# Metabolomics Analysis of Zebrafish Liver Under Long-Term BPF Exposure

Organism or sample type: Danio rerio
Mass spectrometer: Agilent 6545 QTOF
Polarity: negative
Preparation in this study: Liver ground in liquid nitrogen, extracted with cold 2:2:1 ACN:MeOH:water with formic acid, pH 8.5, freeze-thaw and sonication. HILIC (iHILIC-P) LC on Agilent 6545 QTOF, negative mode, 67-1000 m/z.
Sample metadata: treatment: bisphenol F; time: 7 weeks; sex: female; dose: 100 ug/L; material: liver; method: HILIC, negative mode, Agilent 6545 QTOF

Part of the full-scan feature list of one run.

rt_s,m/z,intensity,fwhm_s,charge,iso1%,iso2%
331,171.0,2.2e3,8,-,-,-
331,407.1,2.0e3,9,1,18,-
331,429.1,9.4e2,7,-,-,-
331,307.0,7.0e2,10,-,-,-
331,188.0,4.3e2,6,-,-,-
332,104.0,2.8e3,58,-,-,-
332,403.0,1.4e3,14,1,21,-
334,113.0,8.1e2,10,-,-,-
334,83.0,7.6e2,60,-,-,-
336,383.1,2.4e3,7,1,18,-
336,283.3,5.3e2,209,-,-,-
337,391.1,3.4e3,7,1,19,-
337,390.1,8.4e2,7,-,-,-
337,487.1,5.0e2,6,-,-,-
337,206.0,4.4e2,18,-,-,-
338,455.1,5.8e2,9,-,-,-
339,161.0,2.0e3,5,-,-,-
339,143.0,1.4e3,22,-,-,-
340,245.0,1.4e4,8,1,5,-
340,179.1,1.2e4,20,1,6,-
340,89.0,9.0e3,22,-,-,-
340,119.0,5.1e3,23,-,-,-
340,113.0,2.2e3,23,-,-,-
340,217.0,1.1e3,18,-,-,-
340,366.1,9.0e2,8,-,-,-
340,131.0,6.9e2,22,-,-,-
340,425.1,4.2e2,4,-,-,-
341,367.1,3.8e3,9,1,16,-
341,215.0,3.2e3,18,-,-,-
341,101.0,1.7e3,24,-,-,-
341,283.0,9.1e2,17,-,-,-
341,547.2,7.1e2,9,-,-,-
341,102.1,5.7e2,9,-,-,-
341,463.1,5.5e2,12,-,-,-
341,149.0,5.5e2,20,-,-,-
341,248.1,4.9e2,5,-,-,-
342,161.0,2.0e3,17,-,-,-
342,361.0,1.0e3,18,-,-,-
342,242.1,4.8e2,15,-,-,-
343,71.0,2.3e3,23,-,-,-
343,784.2,2.0e3,8,1,26,-
343,173.1,5.6e2,9,-,-,-
343,349.2,4.4e2,13,-,-,-
344,236.1,5.7e2,14,-,-,-
345,209.0,8.6e2,24,-,-,-
346,195.1,5.2e3,9,-,-,-
346,85.0,5.6e2,17,-,-,-
347,147.0,1.6e3,28,-,-,-
347,220.0,6.9e2,15,-,-,-
347,190.0,4.5e2,17,-,-,-
348,227.0,8.2e2,18,-,-,-
349,173.0,8.1e2,14,-,-,-
350,165.0,7.8e3,9,-,-,-
350,189.0,4.3e2,18,-,-,-
351,359.1,2.7e3,18,-,-,-
351,128.0,1.0e3,8,-,-,-
351,160.1,8.1e2,8,-,-,-
351,85.0,4.1e2,12,-,-,-
352,191.1,5.9e2,8,-,-,-
353,367.1,1.3e3,5,-,-,-
354,174.0,3.4e3,14,-,-,-
355,298.1,4.3e3,5,-,-,-
355,146.0,1.1e3,7,-,-,-
355,355.1,5.4e2,6,-,-,-
355,115.1,4.2e2,31,-,-,-
356,124.0,9.5e3,3,-,-,-
356,363.1,1.9e3,6,-,-,-
357,175.0,2.2e5,7,1,4,1
357,351.1,1.5e4,5,1,11,-
357,118.1,8.9e3,9,1,6,-
357,87.0,2.7e3,10,-,-,-
357,115.0,2.5e3,9,-,-,-
357,304.1,1.3e3,8,-,-,-
357,362.1,5.3e2,6,-,-,-
358,358.0,5.7e2,5,-,-,-
358,347.1,4.3e2,6,-,-,-
359,383.1,4.5e2,8,-,-,-
360,300.0,4.9e3,9,1,11,-
363,88.0,2.4e4,8,-,-,-
363,130.1,1.2e4,9,-,-,-
363,320.1,5.5e2,9,-,-,-
364,80.0,1.3e4,10,1,4,-
364,505.1,8.8e2,6,-,-,-
364,374.0,6.9e2,7,-,-,-
364,630.1,5.9e2,6,-,-,-
365,124.0,5.4e5,10,1,2,3
365,249.0,5.6e4,8,1,4,6
365,499.1,4.3e3,7,1,13,18
365,624.1,1.4e3,8,-,-,-
365,168.0,1.1e3,8,-,-,-
365,749.1,7.6e2,11,-,-,-
365,874.1,4.8e2,12,-,-,-
366,89.0,7.6e2,10,-,-,-
367,82.0,6.3e2,9,-,-,-
370,381.1,6.7e2,8,-,-,-
371,318.1,3.0e3,8,-,-,-
371,171.0,1.9e3,8,-,-,-
374,195.0,1.8e3,9,-,-,-
376,279.1,2.1e3,9,-,-,-
377,298.0,8.2e2,8,-,-,-
377,255.2,6.6e2,588,-,-,-
377,271.0,4.7e2,6,-,-,-
379,195.1,5.7e3,7,1,6,-
379,808.1,3.0e3,8,1,24,-
379,403.6,2.0e3,8,-,-,-
379,404.1,6.4e2,8,-,-,-
379,173.0,6.1e2,7,-,-,-
379,173.0,4.6e2,27,-,-,-
380,116.9,4.5e2,18,-,-,-
381,154.1,1.4e4,17,1,6,-
381,309.1,7.2e2,5,-,-,-
381,83.0,4.2e2,25,-,-,-
382,319.0,6.1e2,13,-,-,-
382,270.1,5.0e2,4,-,-,-
383,300.1,1.4e3,10,-,-,-
384,128.0,8.2e2,8,-,-,-
386,145.1,8.1e4,8,1,4,1
386,291.1,3.2e3,9,-,-,-
386,127.1,2.2e3,9,-,-,-
386,313.1,1.7e3,8,-,-,-
386,131.0,1.1e3,4,-,-,-
386,365.1,7.3e2,9,-,-,-
388,205.0,9.6e2,8,-,-,-
390,277.1,8.1e2,6,-,-,-
390,114.0,5.0e2,6,-,-,-
390,115.1,4.3e2,25,-,-,-
391,131.0,9.9e3,6,1,5,-
391,113.0,7.8e2,7,-,-,-
392,146.0,1.8e3,7,-,-,-
392,147.0,1.7e3,24,-,-,-
392,87.0,5.1e2,10,-,-,-
393,191.0,2.2e3,12,-,-,-
393,129.0,8.8e2,10,-,-,-
393,473.2,7.1e2,4,-,-,-
394,209.0,8.1e2,10,-,-,-
394,286.1,4.1e2,5,-,-,-
395,664.1,2.6e3,7,1,24,-
395,424.0,4.5e2,6,-,-,-
396,688.2,1.6e3,6,1,27,-
396,693.1,1.5e3,6,-,-,-
396,453.1,8.6e2,6,-,-,-
397,346.1,5.0e4,8,1,8,1
397,458.1,1.6e3,6,-,-,-
397,189.0,4.2e2,4,-,-,-
398,111.0,6.7e3,7,-,-,-
398,79.0,4.0e3,7,-,-,-
400,653.1,2.6e3,7,1,24,-
400,418.1,1.1e3,7,-,-,-
400,104.0,5.6e2,8,-,-,-
401,272.1,5.5e2,7,-,-,-
402,306.1,9.4e4,8,1,8,3
403,613.2,1.5e3,7,1,26,-
405,146.0,7.1e4,8,1,4,1
405,102.1,3.4e3,8,-,-,-
406,128.0,1.6e3,9,-,-,-
406,809.2,8.3e2,6,-,-,-
406,969.2,5.3e2,6,-,-,-
407,293.1,8.2e2,7,-,-,-
408,662.1,1.1e4,8,1,20,-
408,540.1,2.7e3,9,1,21,-
410,488.2,3.5e3,10,1,17,-
410,161.0,2.7e3,12,-,-,-
410,341.1,1.3e3,10,-,-,-
410,179.1,9.8e2,10,-,-,-
410,221.1,4.8e2,9,-,-,-
411,174.1,3.1e3,7,-,-,-
411,214.1,2.3e3,8,-,-,-
411,131.1,1.8e3,8,-,-,-
411,766.1,6.8e2,8,-,-,-
411,382.6,6.2e2,7,-,-,-
411,321.1,4.3e2,4,-,-,-
412,281.0,6.6e2,5,-,-,-
413,474.1,1.8e3,4,-,-,-
413,145.0,5.1e2,6,-,-,-
414,174.0,7.4e3,7,1,6,-
417,124.0,5.4e2,5,-,-,-
418,132.0,3.0e4,10,1,4,-
418,115.0,5.6e2,12,-,-,-
419,88.0,2.0e3,10,-,-,-
419,103.0,7.4e2,10,-,-,-
420,244.1,3.1e4,8,1,5,1
420,182.1,7.8e3,8,1,6,-
420,167.0,1.6e3,8,-,-,-
420,168.0,1.2e3,8,-,-,-
420,124.0,9.3e2,6,-,-,-
420,427.1,8.4e2,8,-,-,-
420,152.0,5.2e2,7,-,-,-
421,97.0,2.9e4,8,-,-,-
421,79.0,4.2e3,9,-,-,-
421,228.1,2.9e3,7,-,-,-
421,96.0,2.8e3,8,-,-,-
421,123.0,2.4e3,9,-,-,-
421,280.0,9.6e2,8,-,-,-
421,548.2,8.9e2,9,-,-,-
421,731.3,5.3e2,7,-,-,-
421,365.1,4.3e2,6,-,-,-
422,168.0,1.1e3,12,-,-,-
425,117.0,4.3e3,6,-,-,-
425,154.1,2.0e3,11,-,-,-
425,162.0,4.2e2,9,-,-,-
426,179.1,5.9e2,18,-,-,-
428,171.0,4.5e3,7,-,-,-
428,209.0,4.8e2,4,-,-,-
430,134.0,6.7e2,10,-,-,-
431,323.0,7.9e3,7,1,11,-
431,147.0,3.1e3,9,-,-,-
431,495.0,8.7e2,4,-,-,-
431,647.1,5.9e2,4,-,-,-
431,401.0,5.1e2,4,-,-,-
431,229.0,4.8e2,6,-,-,-
432,558.1,3.9e3,7,1,17,-
434,145.0,7.6e3,8,1,6,-
434,101.0,2.4e3,7,-,-,-
436,487.1,7.1e2,8,-,-,-
440,606.1,2.6e4,7,1,14,3
440,240.0,4.9e2,6,-,-,-
441,91.0,1.9e3,23,-,-,-
442,210.0,1.1e3,7,-,-,-
443,347.0,3.6e4,7,1,9,1
443,695.1,6.6e2,6,-,-,-
444,851.2,6.0e2,10,-,-,-
445,426.0,7.7e3,9,1,11,-
446,443.1,6.3e2,18,-,-,-
447,503.2,6.4e3,18,1,20,-
447,341.1,3.3e3,19,1,12,-
447,425.1,5.6e2,18,-,-,-
447,383.1,4.9e2,18,-,-,-
448,161.0,2.0e3,20,-,-,-
448,445.0,6.3e2,6,-,-,-
449,601.1,7.2e2,8,-,-,-
451,79.0,2.4e3,15,-,-,-
452,140.0,9.9e2,10,-,-,-
453,97.0,9.1e3,15,-,-,-
453,292.9,1.1e3,9,-,-,-
454,194.9,1.6e3,8,-,-,-
455,115.0,2.8e3,12,-,-,-
455,196.9,6.1e2,12,-,-,-
456,133.0,4.7e4,12,1,3,11
456,91.0,1.6e3,6,-,-,-
456,231.0,7.0e2,9,-,-,-
456,71.0,5.6e2,13,-,-,-
456,89.0,5.1e2,16,-,-,-
456,305.0,4.2e2,6,-,-,-
456,207.0,5.0e3,10,-,-,-
456,153.0,1.5e3,9,-,-,-
456,322.0,8.6e2,8,-,-,-
456,196.0,7.9e2,7,-,-,-
458,357.0,1.4e3,10,-,-,-
458,467.0,5.1e2,5,-,-,-
459,259.0,3.9e3,13,-,-,-
459,519.1,4.1e2,4,-,-,-
461,91.0,1.7e3,4,-,-,-
464,91.0,1.4e3,4,-,-,-
466,445.1,4.9e2,6,-,-,-
467,289.0,1.5e3,8,-,-,-
468,221.1,9.8e2,10,-,-,-
470,565.1,3.0e4,8,1,11,3
473,665.2,4.8e3,16,1,25,8
473,91.0,1.6e3,13,-,-,-
476,169.0,1.1e4,9,1,3,5
476,362.1,2.9e3,8,-,-,-
478,403.0,6.3e2,10,-,-,-
480,554.1,8.0e2,7,-,-,-
480,149.0,6.1e2,8,-,-,-
481,185.0,8.5e2,10,-,-,-
483,519.1,1.5e3,7,-,-,-
484,259.0,9.0e3,8,1,7,-
485,357.0,5.8e3,7,1,7,10
486,506.0,2.5e3,20,-,-,-
488,139.0,2.7e3,9,-,-,-
491,173.0,1.2e3,9,-,-,-
491,351.1,8.2e2,9,-,-,-
491,129.0,5.3e2,7,-,-,-
492,742.1,4.2e2,6,-,-,-
493,174.9,1.3e3,17,-,-,-
494,80.0,6.8e2,16,-,-,-
495,97.0,2.9e4,14,-,-,-
495,194.9,1.9e4,9,1,2,8
495,99.0,1.1e3,12,-,-,-
496,283.0,4.7e2,15,-,-,-
497,264.9,2.2e3,7,-,-,-
498,744.1,1.1e3,10,1,29,-
499,167.0,1.9e3,9,-,-,-
499,371.5,1.3e3,9,-,-,-
499,79.0,1.0e3,11,-,-,-
500,588.1,6.3e2,9,-,-,-
501,252.9,5.3e2,15,-,-,-
502,89.0,2.3e3,18,-,-,-
502,270.9,8.4e2,8,-,-,-
504,91.0,1.7e3,21,-,-,-
505,194.9,9.8e2,16,-,-,-
507,116.9,9.4e2,30,-,-,-
508,173.0,1.3e3,9,-,-,-
508,83.0,5.4e2,31,-,-,-
510,189.0,2.3e3,10,-,-,-
510,91.0,1.5e3,8,-,-,-
512,442.0,4.6e2,7,-,-,-
515,84.0,4.9e3,499,-,-,-
515,611.1,4.1e3,8,1,27,13
515,305.1,1.3e3,8,1,33,-
518,91.0,1.6e3,14,-,-,-
523,77.0,4.6e2,48,-,-,-
532,91.0,1.7e3,32,-,-,-
532,188.9,4.8e2,7,-,-,-
534,145.0,1.1e3,15,-,-,-
535,101.0,5.0e3,11,-,-,-
535,167.0,4.9e2,24,-,-,-
539,182.9,1.9e3,5,-,-,-
540,579.0,1.3e3,10,-,-,-
541,200.9,1.3e3,8,-,-,-
542,198.9,7.0e3,8,-,-,-
542,236.9,3.3e3,8,-,-,-
542,298.9,1.2e3,7,-,-,-
542,292.8,5.4e2,5,-,-,-
543,117.0,4.8e4,10,1,1,5
543,161.0,1.5e4,10,1,3,6
543,73.0,1.4e4,11,-,-,-
543,154.9,4.5e3,8,-,-,-
543,336.8,9.8e2,7,-,-,-
543,75.0,9.2e2,11,-,-,-
543,238.9,8.4e2,7,-,-,-
543,156.9,6.4e2,8,-,-,-
544,276.9,6.1e2,8,-,-,-
545,320.8,5.7e2,9,-,-,-
545,222.9,4.3e2,10,-,-,-
546,220.9,2.8e3,10,-,-,-
547,138.9,5.6e3,11,-,-,-
547,182.9,5.0e3,10,-,-,-
547,260.9,6.3e2,13,-,-,-
547,282.9,5.1e2,10,-,-,-
548,244.9,5.5e2,7,-,-,-
548,140.9,4.0e2,9,-,-,-
549,145.0,3.1e3,14,-,-,-
549,204.9,2.5e3,8,-,-,-
550,101.0,1.8e4,12,-,-,-
550,123.0,4.6e3,9,-,-,-
550,167.0,2.4e3,10,-,-,-
551,188.9,9.7e2,8,-,-,-
551,85.0,6.6e2,14,-,-,-
559,145.1,1.5e3,11,-,-,-
564,91.0,1.5e3,13,-,-,-
565,173.1,1.3e3,10,-,-,-
569,320.1,9.4e2,8,-,-,-
578,194.9,5.8e2,73,-,-,-
582,77.0,4.4e2,176,-,-,-
587,91.0,1.8e3,33,-,-,-
595,95.0,6.0e3,282,-,-,-
596,154.9,4.1e2,39,-,-,-
599,173.0,1.5e3,85,-,-,-
599,96.0,4.4e2,133,-,-,-
639,104.0,1.1e3,202,-,-,-
647,133.0,4.2e2,61,-,-,-
662,91.0,1.6e3,69,-,-,-
723,191.0,1.4e3,235,-,-,-
730,133.0,4.2e2,67,-,-,-
834,175.0,5.4e3,284,-,-,-
835,156.9,8.7e2,154,-,-,-
837,97.0,9.0e2,48,-,-,-
960,91.0,2.0e3,286,-,-,-
961,337.9,3.6e3,5,-,-,-
961,173.0,1.8e3,6,-,-,-
961,283.3,6.0e2,5,-,-,-
962,249.0,5.8e4,5,-,-,-
962,560.9,2.1e3,5,-,-,-
965,119.0,3.9e4,8,-,-,-
965,966.0,6.1e3,8,1,15,-
972,119.0,2.0e4,7,-,-,-
1014,119.0,1.4e4,10,-,-,-
1028,119.0,1.4e4,9,-,-,-
1033,119.0,1.4e4,6,-,-,-
1036,103.0,4.6e2,358,-,-,-
1071,119.0,1.3e4,13,-,-,-
1072,246.0,4.2e2,149,-,-,-
1083,119.0,1.3e4,5,-,-,-
1094,119.0,1.3e4,16,-,-,-
1105,119.0,1.3e4,5,-,-,-
1146,119.0,1.3e4,11,-,-,-
1155,119.0,1.3e4,10,-,-,-
1169,119.0,1.3e4,14,-,-,-
1189,119.0,1.3e4,26,-,-,-
1218,119.0,1.3e4,20,-,-,-
1236,119.0,1.3e4,15,-,-,-
1246,119.0,1.3e4,5,-,-,-
1250,119.0,1.3e4,7,-,-,-
1251,281.0,4.1e2,275,-,-,-
1267,119.0,1.3e4,8,-,-,-
1276,119.0,1.2e4,6,-,-,-
1283,119.0,1.3e4,11,-,-,-
1302,119.0,1.2e4,9,-,-,-
1310,119.0,1.3e4,8,-,-,-
1326,119.0,1.2e4,5,-,-,-
1330,95.0,4.1e2,49,-,-,-
1350,119.0,1.2e4,6,-,-,-
1360,119.0,1.2e4,11,-,-,-
1364,119.0,1.3e4,7,-,-,-
1377,119.0,1.2e4,9,-,-,-
1381,119.0,1.2e4,7,-,-,-
1399,119.0,1.3e4,18,-,-,-
